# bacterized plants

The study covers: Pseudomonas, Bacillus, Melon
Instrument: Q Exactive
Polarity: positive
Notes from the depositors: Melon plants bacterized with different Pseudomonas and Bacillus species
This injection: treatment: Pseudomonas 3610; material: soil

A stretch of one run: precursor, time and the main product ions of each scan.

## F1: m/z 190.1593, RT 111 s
strong (>30%): 190.159
weak (<5%): 173.035 175.062 81.033 134.096

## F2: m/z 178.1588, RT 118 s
strong (>30%): 178.159
medium (5-30%): 119.049
weak (<5%): 91.054 88.022 131.975 149.120 135.105 142.128 79.963

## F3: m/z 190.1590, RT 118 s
strong (>30%): 190.159
weak (<5%): 166.987 148.977 143.999 160.112

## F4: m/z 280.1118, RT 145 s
strong (>30%): 280.111 265.088
medium (5-30%): 250.065
weak (<5%): 131.070 115.075 264.080

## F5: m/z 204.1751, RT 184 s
strong (>30%): 204.175
weak (<5%): 134.096 132.925

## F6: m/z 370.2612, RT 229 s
strong (>30%): 150.078
medium (5-30%): 370.261 352.250

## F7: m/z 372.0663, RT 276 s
strong (>30%): 98.984 174.993
medium (5-30%): 251.001
weak (<5%): 327.009 228.102 95.086 200.070 102.948

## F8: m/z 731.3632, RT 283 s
strong (>30%): 731.362 363.189
medium (5-30%): 550.288 291.168 292.152
weak (<5%): 178.123 345.179 274.142 568.302 506.297 317.185 475.830 260.129 112.037

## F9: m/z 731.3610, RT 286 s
strong (>30%): 731.363
medium (5-30%): 363.190 550.291 291.168 178.123 292.152 345.182 506.301
weak (<5%): 274.142 333.178 568.299 299.136 713.343 494.266 200.105 273.159 241.939 286.760 397.869

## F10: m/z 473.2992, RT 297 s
strong (>30%): 337.176 473.303
medium (5-30%): 281.113 238.071 269.112
weak (<5%): 455.126 294.134 95.086 121.101 135.117 222.076 109.102

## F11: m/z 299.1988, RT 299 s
strong (>30%): 195.065 213.076
medium (5-30%): 253.195 299.199 127.076 211.149 281.190 239.144 213.127
weak (<5%): 81.070 107.086 133.101 95.086 83.013

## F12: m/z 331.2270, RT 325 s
strong (>30%): 141.055 123.117
medium (5-30%): 121.101 195.101 109.101 135.117 81.070 275.166 197.117 95.086 107.085 149.133 271.206 203.180 273.258 93.070 187.111 188.115 161.133 147.117 149.096 155.070
